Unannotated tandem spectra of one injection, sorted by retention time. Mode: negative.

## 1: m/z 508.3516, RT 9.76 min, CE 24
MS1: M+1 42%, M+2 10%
mz | Relative
61.9871 | 10000
59.0124 | 3743
463.2088 | 1242
92.0762 | 1111

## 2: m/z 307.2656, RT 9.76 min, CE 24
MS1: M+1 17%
mz | Relative
307.2642 | 10000
238.9788 | 2522
92.0764 | 2334
205.0656 | 2076
78.0623 | 1847

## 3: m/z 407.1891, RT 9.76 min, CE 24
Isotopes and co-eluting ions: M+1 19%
mz | Relative
339.2008 | 10000
325.1848 | 7773
326.1890 | 4548
405.2732 | 3826
146.9680 | 3459
186.0079 | 3003
59.0125 | 2546

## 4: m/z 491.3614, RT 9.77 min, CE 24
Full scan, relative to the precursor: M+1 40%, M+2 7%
mz | Relative
92.0723 | 10000
327.8192 | 9395
92.0774 | 9023
351.0677 | 7920
389.8679 | 7900
115.0582 | 6870
112.1359 | 6558
89.0005 | 6528
59.9533 | 6436

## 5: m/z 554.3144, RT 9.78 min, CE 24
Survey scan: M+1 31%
mz | Relative
61.9871 | 10000
109.3760 | 1149
529.2845 | 1050
238.4015 | 983
100.4619 | 972
56.4094 | 898
74.5636 | 876
92.2558 | 870
53.0955 | 853
186.2188 | 829
57.5885 | 793
95.1528 | 738

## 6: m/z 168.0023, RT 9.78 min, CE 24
mz | Relative
83.0239 | 10000
61.9870 | 7593
125.0964 | 1641
132.8670 | 1393
155.9577 | 1170
152.8531 | 1006
75.8988 | 907

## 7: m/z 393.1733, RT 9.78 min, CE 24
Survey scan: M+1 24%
mz | Relative
59.0125 | 10000
61.9870 | 1036
325.1853 | 567
311.1692 | 486
60.0158 | 473

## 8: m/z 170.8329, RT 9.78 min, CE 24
mz | Relative
170.8328 | 10000
127.1118 | 2874
168.8358 | 2632
125.8914 | 2332
89.0233 | 2313
168.9884 | 2291
61.9870 | 2138
59.0123 | 1454
153.0907 | 1267
125.0962 | 1148
87.9999 | 854
62.9127 | 767

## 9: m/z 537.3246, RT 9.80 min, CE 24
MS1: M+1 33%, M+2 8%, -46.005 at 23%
mz | Relative
61.9869 | 10000
350.0006 | 2847
92.0758 | 2795
397.3395 | 2690
413.8358 | 2585

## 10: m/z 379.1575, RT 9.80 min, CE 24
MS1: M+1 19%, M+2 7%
mz | Relative
311.1708 | 10000
297.1546 | 2905
312.1716 | 2351
169.9929 | 1997
209.8853 | 1990
117.8794 | 1844

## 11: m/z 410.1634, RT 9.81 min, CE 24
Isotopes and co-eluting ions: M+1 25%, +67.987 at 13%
mz | Relative
325.1849 | 10000
326.1898 | 2605
61.9870 | 2288
92.0761 | 1865
81.0093 | 1724
393.3070 | 1675
160.0771 | 1670

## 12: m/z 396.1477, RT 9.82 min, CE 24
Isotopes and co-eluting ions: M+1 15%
mz | Relative
311.1704 | 10000
61.9871 | 6685
312.1735 | 2910
339.2020 | 2358
267.8680 | 1631
141.8485 | 1525
220.1859 | 1434
167.1986 | 1406
129.1387 | 1342
51.0150 | 1133
52.0716 | 1092
50.9548 | 1088

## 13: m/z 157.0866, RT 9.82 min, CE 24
mz | Relative
115.9197 | 10000
100.9324 | 2433
113.9253 | 2253
157.0863 | 1617
98.9380 | 728
57.9743 | 569
59.0124 | 548
113.0960 | 547
116.9273 | 513
89.0230 | 500

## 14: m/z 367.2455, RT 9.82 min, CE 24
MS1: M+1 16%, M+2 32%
mz | Relative
61.9870 | 10000
114.8617 | 8550
62.4425 | 8359
72.7780 | 8228

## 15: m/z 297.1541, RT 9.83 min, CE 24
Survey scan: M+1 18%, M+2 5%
mz | Relative
297.1536 | 10000
61.9870 | 309
295.2643 | 278
295.2306 | 213
110.1313 | 187
136.1196 | 186
130.0173 | 186
61.0639 | 161

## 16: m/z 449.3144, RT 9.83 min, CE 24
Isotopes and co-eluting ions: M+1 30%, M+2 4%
mz | Relative
147.7801 | 10000
61.9871 | 8867
72.1476 | 8418
107.9617 | 8301
62.2477 | 7920
112.2387 | 7666
58.3073 | 7280
82.5918 | 7246
53.5235 | 7124
55.1958 | 6738
57.1759 | 6460

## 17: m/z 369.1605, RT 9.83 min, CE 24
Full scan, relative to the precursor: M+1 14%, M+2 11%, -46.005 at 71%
mz | Relative
83.0489 | 10000
311.1683 | 6694
61.9870 | 5625
171.1676 | 4448
275.9120 | 4404
313.3137 | 4285
131.9135 | 4268
78.9596 | 3645

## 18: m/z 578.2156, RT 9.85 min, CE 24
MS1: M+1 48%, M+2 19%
mz | Relative
61.9870 | 10000
125.7874 | 1487
117.6340 | 1403
272.2426 | 1398
55.1898 | 1323
80.4738 | 1310
163.6260 | 1301
88.6938 | 1213
119.3463 | 1174
57.4947 | 1122
58.4791 | 1121
74.2152 | 1119
58.2412 | 1087
60.0343 | 1050
50.8586 | 1034
50.5979 | 997
56.8208 | 969

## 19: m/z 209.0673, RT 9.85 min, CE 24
mz | Relative
209.0671 | 10000
119.9618 | 5942
191.0565 | 5527
76.9687 | 4248
61.9869 | 3799
207.0117 | 2957
166.2112 | 2590
127.0003 | 2517
55.9328 | 1764

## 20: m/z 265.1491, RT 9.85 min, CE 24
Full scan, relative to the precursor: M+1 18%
mz | Relative
265.1476 | 10000
61.9871 | 2554
195.5776 | 1794
82.4823 | 1572
90.4200 | 1560
72.2970 | 1469
59.2734 | 1256
51.4363 | 1202

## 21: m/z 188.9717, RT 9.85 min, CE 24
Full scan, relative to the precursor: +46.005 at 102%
mz | Relative
160.9762 | 10000
188.9714 | 2142
61.9871 | 1537
121.0286 | 1487
59.0124 | 1486
146.9597 | 1085
118.9648 | 1029
105.1342 | 753
126.0710 | 670
89.0663 | 649

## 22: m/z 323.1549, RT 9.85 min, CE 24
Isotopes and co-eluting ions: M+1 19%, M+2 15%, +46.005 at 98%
mz | Relative
323.1580 | 10000
255.2343 | 8311
92.0751 | 4807
161.8043 | 3276
140.9675 | 3096
108.1462 | 2881
302.9980 | 2756
56.9042 | 2502

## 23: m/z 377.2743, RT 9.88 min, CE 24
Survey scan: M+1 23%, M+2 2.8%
mz | Relative
73.2561 | 10000
62.7737 | 8525
74.7054 | 8394
65.2676 | 7944
194.8496 | 7661
61.9869 | 7476
91.6627 | 6807
50.9644 | 6177

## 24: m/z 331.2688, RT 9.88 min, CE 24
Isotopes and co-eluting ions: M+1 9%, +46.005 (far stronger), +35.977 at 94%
mz | Relative
331.2685 | 10000
82.1330 | 1426
111.7911 | 1321
53.4218 | 1317
77.1166 | 1259
56.3355 | 1218

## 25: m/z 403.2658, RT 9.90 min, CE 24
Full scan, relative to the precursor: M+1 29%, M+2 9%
mz | Relative
403.2657 | 10000
92.0765 | 1456
153.8982 | 856
287.0436 | 834
350.6622 | 681
242.7569 | 667
83.0078 | 646

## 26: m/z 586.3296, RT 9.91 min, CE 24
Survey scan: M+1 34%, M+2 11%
mz | Relative
61.9870 | 10000
255.2333 | 1174
394.7631 | 913
86.9402 | 782
77.0819 | 671

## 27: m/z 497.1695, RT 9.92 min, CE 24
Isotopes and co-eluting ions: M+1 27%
mz | Relative
497.1656 | 10000
397.1933 | 5498
135.8525 | 5474
171.9827 | 4707
61.9868 | 4666
351.9117 | 4253
127.9625 | 3892

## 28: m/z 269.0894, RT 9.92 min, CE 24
mz | Relative
59.0125 | 10000
267.2339 | 3605
160.0046 | 1517
152.1087 | 1372
84.9151 | 1323

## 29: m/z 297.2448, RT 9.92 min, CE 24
mz | Relative
297.2437 | 10000
295.2646 | 4327
259.7388 | 2238
148.9490 | 1966

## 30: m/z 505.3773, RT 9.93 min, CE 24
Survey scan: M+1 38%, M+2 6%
mz | Relative
59.0125 | 10000
92.0761 | 565
357.2672 | 505
56.9939 | 450

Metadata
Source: Homo sapiens
Mass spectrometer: Thermo Q Exactive Orbitrap
Material: cultured cells
Strain: mobilized peripheral blood CD34+ cells
Sample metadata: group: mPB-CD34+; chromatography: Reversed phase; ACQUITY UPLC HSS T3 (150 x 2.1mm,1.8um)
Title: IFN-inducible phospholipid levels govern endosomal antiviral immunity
